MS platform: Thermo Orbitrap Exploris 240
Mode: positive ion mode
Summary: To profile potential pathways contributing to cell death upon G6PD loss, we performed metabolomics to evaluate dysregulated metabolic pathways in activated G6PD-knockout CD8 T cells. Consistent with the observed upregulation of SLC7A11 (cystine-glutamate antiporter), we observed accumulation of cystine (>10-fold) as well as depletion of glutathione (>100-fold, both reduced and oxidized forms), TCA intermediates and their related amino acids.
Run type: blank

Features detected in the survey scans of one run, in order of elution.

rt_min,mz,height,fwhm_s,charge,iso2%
2.74,240.196,5.6e4,9,-,-
2.74,500.302,5.6e4,5,-,-
2.74,151.112,4.6e4,18,-,-
2.75,229.143,1.1e5,6,-,-
2.75,217.107,1.0e5,16,-,-
2.75,614.190,9.2e4,10,-,-
2.75,300.217,9.0e4,18,-,-
2.75,262.165,8.5e4,9,-,-
2.75,121.966,8.2e4,6,-,-
2.75,508.181,8.1e4,5,-,-
2.75,211.169,7.6e4,19,-,-
2.75,169.086,7.3e4,19,-,-
2.75,685.436,6.2e4,10,-,-
2.75,121.101,5.4e4,20,-,-
2.75,188.128,5.2e4,16,-,-
2.75,119.087,5.2e4,8,-,-
2.75,204.138,5.1e4,14,-,-
2.75,180.102,4.9e4,15,-,-
2.77,254.175,1.1e5,10,-,-
2.77,162.128,1.1e5,15,-,-
2.77,271.201,1.0e5,6,-,-
2.77,197.153,1.0e5,20,-,-
2.77,218.154,9.8e4,11,-,-
2.77,224.186,9.1e4,6,-,-
2.77,446.217,8.9e4,5,-,-
2.77,196.169,8.5e4,8,-,-
2.77,144.138,8.4e4,7,-,-
2.77,268.212,8.1e4,6,-,-
2.77,198.128,7.1e4,16,-,-
2.77,194.154,7.0e4,9,-,-
2.77,762.559,5.6e4,11,-,-
2.77,466.498,4.4e4,7,-,-
2.79,169.122,1.1e5,15,-,-
2.79,276.196,9.8e4,6,-,-
2.79,474.894,9.5e4,13,-,-
2.79,226.122,8.7e4,178,-,-
2.79,269.099,7.0e4,12,-,-
2.79,320.207,6.0e4,8,-,-
2.79,498.401,4.6e4,8,-,-
2.79,143.107,4.3e4,12,-,-
2.79,187.133,3.8e4,13,-,-
2.81,464.228,1.0e5,6,-,-
2.81,587.320,9.0e4,5,-,-
2.81,222.149,8.2e4,7,-,-
2.81,635.457,7.8e4,7,-,-
2.81,203.139,7.2e4,11,-,-
2.81,301.212,7.1e4,5,-,-
2.81,192.174,6.7e4,24,-,-
2.81,129.091,6.5e4,7,-,-
2.81,184.133,5.8e4,13,-,-
2.81,139.112,5.7e4,11,-,-
2.81,149.023,5.6e4,175,-,-
2.81,492.260,3.4e4,5,-,-
2.83,183.138,1.1e5,21,-,-
2.83,469.939,1.0e5,12,-,-
2.83,292.211,8.3e4,8,-,-
2.83,134.096,7.0e4,14,-,-
2.83,196.100,6.9e4,11,-,-
2.83,385.342,6.7e4,5,-,-
2.83,243.170,5.4e4,6,-,-
2.83,232.191,5.4e4,14,-,-
2.83,198.185,5.2e4,14,-,-
2.83,297.243,5.0e4,6,-,-
2.83,212.128,4.0e4,15,-,-
2.83,137.115,3.9e4,8,-,-
2.85,679.483,7.3e4,5,-,-
2.85,170.154,5.9e4,14,-,-
2.85,294.191,5.2e4,5,-,-
2.85,151.131,5.1e4,10,-,-
2.85,180.138,4.5e4,9,-,-
2.85,164.136,4.5e4,6,-,-
2.85,174.112,4.4e4,9,-,-
2.85,195.174,4.1e4,6,-,-
2.85,242.175,3.5e4,9,-,-
2.85,296.237,3.4e4,5,-,-
2.85,186.112,3.2e4,12,-,-
2.87,716.552,1.0e5,7,-,-
2.87,208.169,9.4e4,7,-,-
2.87,225.043,8.1e4,5,-,-
2.87,165.031,6.2e4,5,-,-
2.87,175.123,5.8e4,8,-,-
2.87,306.191,4.6e4,5,-,-
2.87,212.201,4.0e4,11,-,-
2.87,142.086,3.9e4,8,-,-
2.87,202.144,3.3e4,8,-,-
2.89,766.532,1.0e5,6,-,-
2.89,572.437,9.6e4,6,-,-
2.89,257.222,9.4e4,5,-,-
2.89,442.337,7.2e4,5,-,-
2.89,182.154,6.4e4,9,-,-
2.89,723.510,6.2e4,8,-,-
2.89,150.091,6.1e4,5,-,-
2.89,760.579,5.8e4,5,-,-
2.89,294.227,5.7e4,5,-,-
2.89,500.379,5.5e4,6,-,-
2.89,148.112,3.8e4,6,-,-
2.91,746.563,1.1e5,6,1,-
2.91,288.149,8.4e4,3,-,-
2.91,365.316,7.6e4,5,-,-
2.91,269.211,6.4e4,9,-,-
2.91,616.464,5.8e4,6,-,-
2.91,173.117,5.7e4,9,-,-
2.91,121.065,5.5e4,5,-,-
2.91,158.117,5.3e4,7,-,-
2.91,790.589,4.9e4,4,-,-
2.91,181.170,4.6e4,5,-,-
2.91,140.107,4.2e4,10,-,-
2.91,167.154,3.3e4,18,-,-
2.91,469.183,2.9e4,5,-,-
2.91,200.128,2.6e4,9,-,-
2.91,194.117,2.3e4,25,-,-
2.93,331.209,1.1e5,4,-,-
2.93,154.123,8.8e4,11,-,-
2.93,166.086,8.1e4,7,-,-
2.93,216.196,7.9e4,5,-,-
2.93,169.097,7.1e4,4,-,-
2.93,317.115,7.1e4,4,-,-
2.93,198.149,6.4e4,17,-,-
2.93,810.558,5.8e4,5,-,-
2.93,166.122,4.5e4,5,-,-
2.93,854.584,3.1e4,4,-,-
2.93,328.321,2.9e4,6,-,-
2.95,840.569,1.0e5,5,-,-
2.95,273.167,9.1e4,5,-,-
2.95,427.390,8.9e4,5,-,-
2.95,401.349,7.9e4,5,-,-
2.95,304.285,7.8e4,4,-,-
2.95,216.123,7.3e4,5,-,-
2.95,170.117,6.9e4,14,-,-
2.95,174.149,6.3e4,28,-,-
2.95,169.133,5.9e4,11,-,-
2.95,193.143,5.6e4,5,-,-
2.95,884.594,5.4e4,4,-,-
2.95,185.128,5.2e4,4,-,-
2.95,318.264,4.6e4,5,-,-
2.95,346.331,4.1e4,4,-,-
2.95,136.076,4.1e4,5,-,-
2.95,286.310,3.6e4,5,-,-
2.95,429.380,3.6e4,4,-,-
2.95,302.160,3.6e4,4,-,-
2.95,215.175,2.4e4,10,-,-
2.97,179.128,1.1e5,7,-,-
2.97,198.052,7.9e4,5,-,-
2.97,256.300,7.9e4,5,-,-
2.97,299.306,6.7e4,4,-,-
2.97,168.102,6.4e4,26,-,-
2.97,223.154,6.3e4,8,-,-
2.97,314.342,6.3e4,5,-,-
2.97,608.385,5.5e4,9,-,-
2.97,189.058,5.0e4,5,-,-
2.97,388.394,4.6e4,4,-,-
2.97,360.362,4.5e4,5,-,-
2.97,327.201,4.4e4,17,-,-
2.97,230.248,4.4e4,7,-,-
2.97,268.264,2.8e4,5,-,-
2.97,278.903,2.4e4,64,-,-
2.97,740.465,2.4e4,6,-,-
2.97,266.105,1.9e4,14,-,-
2.98,432.279,1.1e5,15,1,-
2.98,564.359,6.0e4,12,-,-
2.98,652.412,3.9e4,8,-,-
2.98,202.216,2.8e4,8,-,-
2.98,128.070,2.4e4,15,-,-
2.98,253.227,2.3e4,26,-,-
2.98,242.972,1.9e4,63,-,-
2.98,182.081,1.7e4,30,-,-
3.00,392.246,4.5e4,34,-,-
3.00,257.179,3.5e4,29,-,-
3.00,218.936,2.5e4,62,-,-
3.00,696.438,2.4e4,7,-,-
3.02,520.333,7.4e4,13,-,-
3.02,580.297,1.6e4,12,-,-
3.02,197.127,1.4e4,31,-,-
3.02,133.097,1.2e4,7,-,-
3.03,134.117,6.8e4,25,-,-
3.03,175.096,4.2e4,38,-,-
3.03,219.122,2.7e4,50,-,-
3.03,147.959,2.3e4,40,-,-
3.03,162.929,2.2e4,16,-,-
3.03,337.143,2.1e4,24,-,-
3.03,286.186,1.8e4,26,-,-
3.03,239.001,1.2e4,6,-,-
3.05,476.307,9.2e4,14,-,-
3.05,287.233,8.9e4,17,1,-
3.05,215.223,6.1e4,20,-,-
3.05,240.918,4.1e4,49,-,-
3.05,227.223,3.6e4,20,-,-
3.05,162.009,2.9e4,20,-,-
3.05,526.883,2.8e4,23,-,-
3.05,202.921,2.7e4,16,-,-
3.05,190.144,2.3e4,27,-,-
3.05,121.966,2.0e4,24,-,-
3.05,264.955,1.7e4,43,-,-
3.05,208.938,1.6e4,23,-,-
3.05,232.095,1.5e4,9,-,-
3.05,159.149,1.5e4,56,-,-
3.05,268.894,1.5e4,14,-,-
3.05,506.278,1.5e4,17,-,-
3.05,164.007,1.3e4,17,-,-
3.05,200.894,1.2e4,17,-,-
3.05,330.191,1.1e4,12,-,-
3.05,204.084,1.0e4,45,-,-
3.07,253.923,3.8e4,25,-,-
3.07,374.239,2.0e4,26,-,-
3.07,213.207,1.9e4,18,-,-
3.07,213.931,1.9e4,30,-,-
3.07,179.035,1.7e4,15,-,-
3.07,130.966,1.5e4,13,-,-
3.07,368.425,1.4e4,5,-,-
3.07,204.088,1.2e4,34,-,-
3.11,270.308,3.1e4,9,-,-
3.11,319.895,2.7e4,22,-,-
3.11,128.957,1.3e4,10,-,-
3.11,213.102,1.0e4,11,-,-
3.12,548.865,1.5e4,21,-,-
3.12,202.072,1.2e4,22,-,-
3.14,418.856,2.2e4,24,-,-
3.16,128.950,1.3e4,22,-,-
3.16,615.713,1.3e4,9,-,-
3.16,446.847,1.1e4,12,-,-
3.18,296.918,7.7e4,27,-,-
3.18,228.268,4.8e4,26,-,-
3.18,380.901,4.0e4,24,-,-
3.18,124.076,2.1e4,46,-,-
3.18,274.936,2.1e4,31,-,-
3.18,271.315,1.8e4,17,-,-
3.18,270.328,1.3e4,8,-,-
3.18,415.230,1.3e4,8,-,-
3.18,324.184,1.2e4,11,-,-
3.18,204.093,1.0e4,20,-,-
3.20,402.883,5.9e4,25,-,-
3.20,334.874,4.2e4,26,-,-
3.20,527.661,3.0e4,15,3,-
3.20,486.865,2.6e4,24,-,-
3.20,557.012,2.3e4,13,-,-
3.20,146.925,2.1e4,32,-,-
3.20,312.892,1.9e4,32,-,-
3.20,358.918,1.8e4,25,-,-
3.20,804.488,1.8e4,11,2,-
3.20,464.883,1.7e4,23,-,-
3.20,380.875,1.5e4,20,-,-
3.20,542.857,1.4e4,21,-,-
3.21,318.900,1.1e5,26,-,-
3.21,424.865,2.7e4,24,-,-
3.21,542.336,2.5e4,14,3,-
3.21,586.363,2.0e4,13,3,-
3.21,428.874,1.8e4,47,-,-
3.21,266.866,1.6e4,31,-,-
3.21,601.038,1.5e4,13,3,-
3.21,396.874,1.5e4,22,-,-
3.21,502.839,1.1e4,20,-,-
3.21,570.847,1.1e4,20,-,-
3.23,340.882,6.0e4,26,-,-
3.23,200.231,4.7e4,8,-,-
3.23,290.884,4.4e4,26,-,-
3.23,571.687,2.2e4,16,3,-
3.23,782.474,2.2e4,14,2,-
3.23,760.963,2.2e4,12,-,-
3.23,512.986,1.7e4,13,-,-
3.23,418.264,9.7e3,4,-,-
3.25,200.241,9.8e4,9,-,-
3.25,550.629,3.0e4,45,-,-
3.25,716.435,3.0e4,17,2,-
3.25,557.346,2.2e4,16,-,-
3.25,230.139,1.2e4,4,-,-
3.25,128.143,1.1e4,8,-,-
3.25,211.951,1.1e4,20,-,-
3.25,590.834,1.0e4,29,-,-
3.27,694.422,3.5e4,14,2,-
3.27,738.448,3.1e4,15,2,-
3.27,277.923,1.2e4,28,-,-
3.27,280.162,9.4e3,9,-,-
3.27,196.133,8.3e3,4,-,-
3.29,200.231,6.1e4,19,-,-
3.29,672.409,2.7e4,14,2,-
3.29,356.856,2.6e4,25,-,-
3.29,760.462,2.4e4,15,-,-
3.29,200.227,2.1e4,37,-,-
3.29,628.383,1.6e4,13,-,-
3.29,717.438,1.2e4,7,-,-
3.29,189.070,1.1e4,8,-,-
3.31,695.426,1.4e4,7,-,-
3.31,606.370,1.3e4,7,-,-
3.31,551.632,1.1e4,21,-,-
3.32,330.212,1.6e4,29,-,-
3.32,650.898,1.3e4,13,-,-
3.32,473.286,1.3e4,10,-,-
3.32,402.358,1.1e4,7,-,-
3.32,128.957,1.1e4,11,-,-
3.32,187.097,8.7e3,12,-,-
3.34,252.243,3.9e4,11,-,-
3.34,266.915,3.1e4,57,-,-
3.34,193.941,1.5e4,40,-,-
3.34,127.969,1.2e4,38,-,-
3.34,179.035,9.4e3,7,-,-
3.36,160.901,2.6e4,47,-,-
3.36,506.851,1.9e4,49,-,-
3.36,444.851,1.1e4,21,-,-
3.36,318.264,1.1e4,26,-,-
3.36,343.896,1.0e4,11,-,-
3.36,419.316,1.0e4,12,-,-
3.36,441.208,8.9e3,7,-,-
3.40,200.247,1.3e4,11,-,-
3.42,171.959,1.9e4,45,-,-
3.42,366.874,1.1e4,10,-,-
3.42,474.285,1.1e4,7,-,-
3.44,344.892,3.5e4,62,-,-
3.44,502.880,1.3e4,19,-,-
3.44,168.138,1.1e4,18,-,-
3.46,535.215,9.1e3,7,-,-
3.47,422.869,4.4e4,63,-,-
3.47,698.255,1.0e4,8,-,-
3.47,406.892,1.0e4,14,-,-
3.47,758.222,9.4e3,10,-,-
3.49,162.129,4.8e4,28,-,-
3.49,170.154,1.3e4,22,-,-
3.51,228.159,1.2e4,23,-,-
3.51,182.117,8.8e3,7,-,-
3.53,297.133,1.0e4,21,-,-
3.55,196.154,1.2e4,27,-,-
3.55,185.164,9.7e3,13,-,-
3.57,226.165,1.2e4,35,-,-
3.59,149.977,1.2e4,26,-,-
3.59,270.325,1.1e4,19,-,-
3.59,153.091,1.1e4,20,-,-
3.61,189.148,1.5e4,7,-,-
3.61,253.176,1.3e4,25,-,-
3.61,161.133,1.2e4,35,-,-
3.61,196.133,1.1e4,19,-,-
3.63,328.233,1.6e4,36,-,-
3.63,242.175,1.2e4,10,-,-
3.63,233.175,1.1e4,33,-,-
3.63,423.869,1.0e4,32,-,-
3.65,192.159,9.0e4,13,-,-
3.65,209.138,7.7e4,48,-,-
3.65,200.231,7.0e4,16,-,-
3.65,251.032,1.6e4,30,-,-
3.65,156.102,1.3e4,41,-,-
3.65,187.132,1.1e4,26,-,-
3.65,238.128,1.0e4,10,-,-
3.65,267.180,9.9e3,9,-,-
3.65,318.191,9.0e3,6,-,-
3.67,140.107,1.0e5,12,-,-
3.67,244.191,8.3e4,21,-,-
3.67,321.914,2.4e4,45,-,-
3.67,135.080,1.3e4,10,-,-
3.67,253.164,1.1e4,5,-,-
3.69,321.131,7.0e4,15,-,-
3.69,214.253,2.7e4,57,-,-
3.69,297.202,1.9e4,37,-,-
3.69,307.115,1.9e4,18,-,-
3.69,625.237,1.3e4,36,-,-
3.69,298.186,1.2e4,37,-,-
3.69,256.263,1.1e4,14,-,-
3.69,502.880,1.0e4,11,-,-
3.69,202.072,9.2e3,5,-,-
3.71,299.149,6.6e4,15,-,-
3.71,316.176,2.1e4,19,-,-
3.71,344.207,2.0e4,27,-,-
3.71,404.859,1.7e4,56,-,-
3.71,482.836,1.5e4,40,-,-
3.71,461.358,1.4e4,35,-,-
3.73,165.076,4.2e4,15,-,-
3.73,201.236,2.4e4,44,-,-
3.73,337.126,1.5e4,19,-,-
3.73,285.133,1.3e4,14,-,-
3.75,200.249,1.5e4,8,-,-
3.75,550.217,1.5e4,54,-,-
3.75,262.943,1.1e4,33,-,-
3.77,478.865,2.1e4,37,-,-
3.77,381.880,1.6e4,38,-,-
3.77,460.854,1.3e4,35,-,-
3.79,322.910,8.7e4,49,1,-
3.79,244.933,4.4e4,68,-,-
3.79,311.179,1.7e4,48,-,-
3.82,399.891,3.6e4,42,-,-
3.82,401.887,3.1e4,43,-,-
3.84,304.899,2.6e4,44,-,-
3.84,200.247,2.2e4,32,-,-
3.84,473.897,1.8e4,31,-,-
3.86,382.877,6.0e4,44,1,-
3.86,217.107,5.5e4,74,-,-
3.86,504.861,2.5e4,33,-,-
3.86,582.839,2.0e4,29,-,-
3.86,456.883,1.5e4,32,-,-
3.86,195.117,1.3e4,29,-,-
3.88,200.232,7.2e4,31,-,-
3.88,862.684,2.4e4,32,-,-
3.88,327.008,2.0e4,66,-,-
3.88,329.005,2.0e4,66,-,-
3.88,177.054,1.7e4,58,-,-
3.88,195.118,1.5e4,25,-,-
3.88,271.196,1.4e4,21,-,-
3.90,474.893,6.1e4,35,1,-
3.90,398.851,1.8e4,39,-,-
3.90,338.884,1.8e4,41,-,-
3.90,197.127,1.3e4,25,-,-
3.90,398.913,1.3e4,13,-,-
3.90,426.883,1.2e4,14,-,-
3.92,249.185,1.9e4,62,-,-
